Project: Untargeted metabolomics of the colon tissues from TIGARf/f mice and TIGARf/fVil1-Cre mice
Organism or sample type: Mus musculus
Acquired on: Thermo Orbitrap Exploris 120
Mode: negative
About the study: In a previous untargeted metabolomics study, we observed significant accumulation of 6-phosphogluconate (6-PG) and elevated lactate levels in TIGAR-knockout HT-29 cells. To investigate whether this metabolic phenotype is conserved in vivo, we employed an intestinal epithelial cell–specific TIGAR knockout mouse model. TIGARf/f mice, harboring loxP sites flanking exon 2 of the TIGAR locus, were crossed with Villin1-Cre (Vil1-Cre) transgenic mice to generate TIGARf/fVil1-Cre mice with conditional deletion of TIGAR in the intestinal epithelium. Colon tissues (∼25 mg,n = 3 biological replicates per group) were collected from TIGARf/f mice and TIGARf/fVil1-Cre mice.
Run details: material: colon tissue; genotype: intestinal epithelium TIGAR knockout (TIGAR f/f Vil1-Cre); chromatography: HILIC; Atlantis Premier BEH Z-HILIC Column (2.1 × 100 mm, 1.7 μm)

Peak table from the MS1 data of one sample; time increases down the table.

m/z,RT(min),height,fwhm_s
89.0244,1.09,2.7e6,4
168.9894,1.09,1.8e6,9
115.0401,1.09,7.8e5,2
85.0043,1.09,4.0e5,10
129.0194,1.09,1.9e6,5
128.0717,1.09,1.0e6,2
157.0870,1.09,4.5e5,7
115.0401,1.10,7.8e5,3
155.0826,1.10,9.0e5,3
145.0870,1.10,5.3e5,1
128.0717,1.11,1.1e6,2
175.0183,1.11,5.6e5,7
74.0248,1.11,3.6e5,4
101.0608,1.11,7.6e5,1
89.0244,1.12,3.1e6,3
266.0895,1.12,6.4e5,10
145.0870,1.12,4.9e5,2
204.1241,1.12,5.2e5,5
143.9915,1.12,3.5e5,4
128.0354,1.13,4.8e5,2
129.0194,1.13,1.0e6,2
128.0718,1.13,1.0e6,2
73.0295,1.13,3.6e5,7
141.0170,1.14,1.9e6,14
112.0517,1.14,1.8e6,6
128.0717,1.14,9.9e5,1
101.0608,1.14,6.7e5,2
247.0631,1.14,6.2e5,2
71.0139,1.14,4.5e5,2
112.0517,1.16,1.8e6,9
128.0354,1.16,4.9e5,2
146.9660,1.17,1.8e6,2
128.0354,1.18,4.8e5,4
146.9660,1.19,2.1e6,1
84.9512,1.20,5.6e5,1
82.9541,1.21,2.0e6,2
201.0255,1.21,8.2e5,21
84.9512,1.21,6.5e5,2
146.9660,1.22,2.6e6,5
83.0251,1.22,3.9e5,4
85.0043,1.23,4.1e5,6
128.0353,1.26,4.3e5,2
201.0255,1.26,8.1e5,4
110.0248,1.27,1.3e6,1
152.0353,1.27,5.7e5,1
99.0088,1.27,6.8e5,5
134.0473,1.28,1.0e6,4
111.0088,1.28,5.8e5,3
75.0088,1.28,4.4e5,4
129.0194,1.28,1.6e6,3
347.0467,1.28,6.7e5,3
89.0244,1.29,2.4e6,9
101.0244,1.29,5.9e5,5
116.9286,1.29,5.5e5,7
328.0399,1.29,1.3e6,4
591.1169,1.29,6.2e5,3
85.0295,1.29,4.7e5,5
325.0654,1.30,2.2e6,4
168.9894,1.30,1.8e6,5
129.0194,1.30,1.6e6,3
150.0230,1.30,1.0e6,1
71.0139,1.30,4.2e5,6
509.1136,1.31,2.5e6,3
140.0353,1.31,1.1e6,2
775.1652,1.31,8.0e5,4
525.0875,1.31,7.2e5,3
188.0717,1.31,4.1e5,7
168.9893,1.31,1.6e6,1
82.0298,1.31,6.7e5,8
116.9286,1.31,5.6e5,1
791.1391,1.31,4.1e5,3
651.3498,1.31,4.1e5,5
88.0404,1.31,7.9e5,7
243.0539,1.31,6.9e5,7
152.0353,1.32,2.3e6,3
243.0687,1.32,5.5e5,8
370.9740,1.32,4.6e5,3
119.9761,1.32,9.5e5,3
146.9659,1.33,1.2e6,1
203.0866,1.33,7.4e5,9
228.0514,1.33,5.4e5,8
92.0254,1.33,1.3e6,1
210.0078,1.33,1.1e6,8
140.0353,1.33,1.1e6,2
220.0088,1.33,9.7e5,2
182.0459,1.33,5.1e5,8
150.0231,1.34,2.5e6,5
168.9893,1.34,2.1e6,1
307.0613,1.34,1.0e6,7
244.0597,1.34,8.2e5,9
80.9652,1.34,4.5e5,8
146.9660,1.34,1.1e6,4
92.0254,1.35,1.5e6,2
136.0283,1.35,9.1e5,2
177.0339,1.35,6.5e5,7
153.0306,1.35,2.1e6,1
152.0353,1.35,2.1e6,2
220.0088,1.35,1.2e6,1
202.1085,1.35,8.3e5,8
181.9951,1.35,5.2e5,5
201.0598,1.36,1.2e6,5
201.0255,1.36,7.2e5,2
325.0529,1.36,4.0e5,8
168.9894,1.36,1.6e6,1
333.0940,1.36,4.0e5,4
220.0088,1.36,1.2e6,2
140.0353,1.36,1.1e6,2
126.9051,1.37,1.3e6,4
417.0562,1.37,8.3e5,7
486.0600,1.37,4.5e5,5
124.0074,1.37,4.0e5,5
667.1343,1.38,1.2e6,7
112.0517,1.38,2.8e6,7
128.0353,1.39,7.2e5,8
683.1081,1.39,6.0e5,6
111.0200,1.39,3.8e6,1
152.0354,1.39,1.9e6,4
342.9869,1.39,9.9e5,7
292.0498,1.39,8.6e5,8
192.0666,1.39,6.8e5,6
85.0044,1.39,6.2e5,12
379.1003,1.40,2.9e6,6
423.0643,1.40,4.1e5,4
89.0244,1.40,2.5e6,5
92.0254,1.40,2.1e6,4
483.0855,1.40,1.1e6,7
194.0493,1.40,8.2e5,8
243.0546,1.40,5.2e5,3
168.9132,1.40,4.2e5,3
116.9286,1.40,9.5e5,8
112.0404,1.40,9.3e5,3
128.0354,1.40,9.0e5,2
83.0251,1.40,7.6e5,10
825.1551,1.40,5.5e5,6
124.0074,1.40,4.9e5,4
172.0980,1.40,4.7e5,5
841.1289,1.40,4.6e5,6
150.0231,1.41,2.1e6,3
202.0788,1.41,1.3e6,10
131.0714,1.41,1.2e6,1
136.0283,1.41,1.1e6,4
559.1033,1.41,7.8e5,7
575.0772,1.41,4.0e5,6
168.9894,1.41,1.7e6,4
121.0296,1.41,8.7e5,5
375.1405,1.41,5.6e5,3
126.9051,1.41,5.5e5,7
217.0218,1.41,4.3e5,5
89.0245,1.42,2.5e6,7
220.0650,1.42,5.5e5,4
181.9952,1.42,5.1e5,3
749.4276,1.42,4.7e5,5
202.0721,1.42,2.1e6,1
192.0667,1.42,7.4e5,2
112.0405,1.43,1.1e6,1
309.0258,1.43,6.2e5,5
191.0733,1.43,4.1e5,4
168.9895,1.45,1.5e6,2
217.0344,1.45,4.5e5,3
131.0715,1.45,2.5e6,7
202.0723,1.45,2.8e6,3
88.0404,1.45,7.9e5,12
289.0921,1.45,3.5e5,2
112.0405,1.46,1.4e6,3
321.0197,1.46,5.5e5,2
238.0490,1.46,5.2e5,4
117.0559,1.46,2.6e6,1
128.0355,1.46,8.2e5,2
146.9661,1.48,1.4e6,3
74.8239,1.48,3.8e5,2
201.0257,1.49,1.0e6,3
167.9796,1.49,6.2e5,2
168.9895,1.49,1.6e6,2
71.0139,1.49,4.1e5,4
141.0171,1.50,1.6e6,3
101.0609,1.50,4.9e5,13
87.0452,1.50,1.4e6,7
141.0170,1.51,1.7e6,2
71.0503,1.51,4.5e5,9
134.0473,1.52,4.5e5,3
74.8238,1.52,6.2e5,2
168.9894,1.54,1.8e6,2
146.9660,1.55,3.2e6,5
231.9435,1.55,4.5e5,4
117.0558,1.55,2.3e6,2
131.0714,1.55,9.4e5,3
88.0404,1.55,7.8e5,2
152.9114,1.55,7.1e5,3
161.9136,1.55,4.0e5,3
401.8982,1.55,3.8e5,3
761.3622,1.56,1.4e6,4
931.3173,1.56,4.8e5,4
89.0244,1.56,2.2e6,3
225.9266,1.56,8.9e5,3
846.3396,1.56,6.8e5,4
111.0200,1.56,5.7e5,3
777.3360,1.56,3.6e5,4
112.0517,1.57,2.3e6,9
202.0788,1.57,1.4e6,4
247.8923,1.57,5.9e5,4
203.0866,1.57,7.0e5,4
334.9780,1.57,4.5e5,4
74.8238,1.58,9.9e5,3
87.0451,1.58,9.6e5,2
88.0404,1.58,8.5e5,2
135.0313,1.59,5.1e5,3
99.0088,1.59,7.1e5,2
72.9931,1.60,3.0e6,1
254.0154,1.60,1.9e6,10
168.9894,1.60,1.6e6,6
173.0091,1.60,1.3e6,2
74.8238,1.60,1.3e6,2
87.0452,1.60,9.2e5,1
195.0662,1.60,6.0e5,2
129.0194,1.60,5.9e5,2
88.0404,1.61,8.9e5,6
758.3880,1.61,4.5e5,8
173.0091,1.62,2.3e6,1
142.9986,1.62,2.1e6,2
111.0200,1.62,5.7e5,3
675.4044,1.62,5.5e5,5
74.9353,1.62,5.3e5,4
85.0295,1.62,4.4e5,2
153.0670,1.63,7.6e5,5
190.0543,1.63,5.7e5,2
85.0043,1.63,4.1e5,9
83.0251,1.63,3.8e5,7
166.0543,1.63,6.7e5,4
129.0558,1.63,3.6e5,11
135.0312,1.64,3.7e5,1
100.0040,1.64,3.0e6,2
756.4166,1.64,5.2e5,9
676.4092,1.64,4.1e5,13
177.0227,1.64,4.0e5,2
74.0248,1.64,3.8e5,25
173.0092,1.64,2.8e6,1
141.0170,1.64,1.9e6,6
99.0088,1.64,1.5e6,4
129.0194,1.64,1.0e6,5
142.9986,1.65,2.3e6,2
675.4172,1.65,2.2e6,18
166.0543,1.65,7.3e5,2
71.0139,1.65,6.3e5,4
656.3950,1.65,5.7e5,11
675.4049,1.65,5.6e5,4
112.9881,1.65,5.2e5,7
135.0313,1.65,3.9e5,10
89.0244,1.65,2.4e6,6
112.0517,1.65,1.9e6,2
755.4134,1.65,1.2e6,10
167.0462,1.65,4.7e5,2
228.9935,1.65,3.8e5,8
226.9964,1.66,9.4e5,8
128.0354,1.66,6.1e5,3
111.0088,1.66,5.4e5,5
191.0197,1.66,3.6e5,8
83.0251,1.67,4.4e5,2
74.9353,1.67,5.6e5,3
151.0262,1.68,1.4e6,1
190.0543,1.68,7.0e5,3
111.0200,1.68,5.7e5,4
74.8238,1.68,1.5e6,2
71.0139,1.68,7.1e5,6
173.0091,1.69,2.5e6,4
142.9986,1.69,2.1e6,4
141.0170,1.70,1.7e6,12
99.0088,1.70,1.4e6,4
177.0227,1.70,7.4e5,6
152.0295,1.70,1.4e6,1
108.0204,1.70,1.3e6,1
190.0543,1.70,8.5e5,3
74.8238,1.71,1.4e6,4
74.9353,1.71,5.3e5,2
112.0517,1.71,1.9e6,8
128.0353,1.71,7.0e5,4
188.0928,1.71,3.8e5,5
89.0244,1.72,2.8e6,2
152.0295,1.72,2.0e6,1
167.0462,1.72,6.5e5,6
163.0183,1.73,1.2e6,1
99.0088,1.73,1.0e6,3
117.0194,1.73,3.6e5,6
161.0091,1.73,3.5e5,1
89.0244,1.73,2.9e6,1
87.0451,1.73,1.3e6,5
176.0387,1.73,1.1e6,5
152.0232,1.73,7.3e5,3
765.4225,1.73,6.5e5,6
111.0200,1.73,5.5e5,3
108.0204,1.74,2.5e6,3
325.0416,1.74,1.6e6,3
236.0045,1.74,1.2e6,11
165.0140,1.74,7.8e5,1
80.9652,1.75,1.6e6,1
87.0451,1.75,1.3e6,2
79.9572,1.75,3.7e5,1
180.0336,1.75,2.1e6,6
128.0354,1.75,7.1e5,11
165.0557,1.75,6.5e5,8
80.9652,1.77,2.7e6,1
74.8238,1.77,1.0e6,2
337.0337,1.77,8.6e5,7
250.9514,1.77,8.0e5,9
134.0473,1.77,5.4e5,27
164.0153,1.78,3.6e5,7
349.0252,1.78,2.7e6,4
137.0069,1.78,3.6e5,7
777.4147,1.78,1.0e6,5
164.0216,1.79,2.1e6,7
168.9897,1.79,1.1e6,2
88.0404,1.79,9.1e5,4
164.0177,1.79,4.4e5,7
80.9652,1.79,3.2e6,5
165.0141,1.79,2.3e6,6
137.0107,1.79,1.4e6,2
74.8238,1.79,9.5e5,2
112.0518,1.80,2.0e6,2
99.0088,1.80,5.0e5,4
247.9959,1.80,1.9e6,7
203.0866,1.80,4.9e5,6
103.0037,1.80,4.7e5,6
108.0204,1.81,2.0e6,3
315.0518,1.81,6.3e5,6
117.0557,1.82,1.2e6,1
111.0200,1.82,6.3e5,6
165.0225,1.82,3.8e5,4
89.0245,1.82,3.3e6,2
71.0139,1.82,8.4e5,3
79.9572,1.83,7.7e5,6
163.0140,1.83,3.9e5,4
201.0255,1.83,2.5e6,11
152.0295,1.83,2.3e6,3
108.0203,1.83,2.0e6,2
259.9805,1.83,4.6e5,7
101.0244,1.84,3.7e5,2
87.0451,1.84,1.6e6,2
135.0312,1.85,5.1e5,3
88.0404,1.86,9.0e5,5
441.0885,1.86,3.9e5,2
168.9893,1.87,1.3e6,2
177.0404,1.87,7.4e5,2
99.0088,1.87,6.1e5,3
163.0612,1.87,5.1e5,6
152.0232,1.87,4.2e5,1
117.0558,1.87,2.1e6,3
127.0401,1.87,4.3e5,8
71.0139,1.88,1.0e6,4
74.9353,1.88,3.5e5,2
99.0088,1.88,7.8e5,1
249.0075,1.88,3.8e5,4
112.9880,1.88,3.8e5,2
73.0295,1.88,3.6e5,25
89.0244,1.90,3.8e6,5
168.9893,1.90,1.2e6,2
83.0251,1.90,5.8e5,19
71.0139,1.90,1.0e6,2
417.1187,1.90,4.6e5,16
377.0709,1.91,1.1e6,6
283.0685,1.91,8.6e5,5
177.0404,1.91,7.5e5,3
191.0197,1.91,1.6e6,2
117.0558,1.91,1.6e6,2
111.0200,1.91,5.5e5,3
147.0299,1.91,4.4e5,2
163.0186,1.92,8.3e5,2
667.1344,1.92,4.9e5,6
89.0244,1.92,3.7e6,3
71.0139,1.92,8.9e5,1
702.4083,1.92,3.5e5,6
74.8238,1.92,1.3e6,5
142.9986,1.93,1.3e6,3
111.0088,1.93,3.7e5,8
191.0197,1.93,2.0e6,3
99.0088,1.93,9.5e5,6
701.4051,1.93,8.9e5,6
111.0200,1.93,5.7e5,4
74.9353,1.93,5.2e5,3
85.0295,1.94,1.1e6,4
88.0404,1.94,8.7e5,3
129.0194,1.94,6.2e5,6
268.0707,1.95,1.4e6,7
173.0091,1.95,1.2e6,5
74.9353,1.95,5.7e5,5
825.2178,1.95,5.6e5,7
74.8238,1.95,1.5e6,2
573.1101,1.95,8.6e5,7
847.1987,1.95,7.5e5,7
883.4762,1.95,5.1e5,6
112.9880,1.95,4.6e5,2
557.1362,1.96,3.5e6,7
330.0692,1.96,1.1e6,7
203.0866,1.96,5.4e5,11
89.0245,1.96,3.1e6,2
71.0138,1.96,7.8e5,4
135.0311,1.96,1.7e6,8
881.4696,1.97,3.3e6,7
74.8238,1.97,1.5e6,3
141.0169,1.97,1.2e6,1
128.0353,1.97,6.9e5,4
675.4044,1.97,5.8e5,8
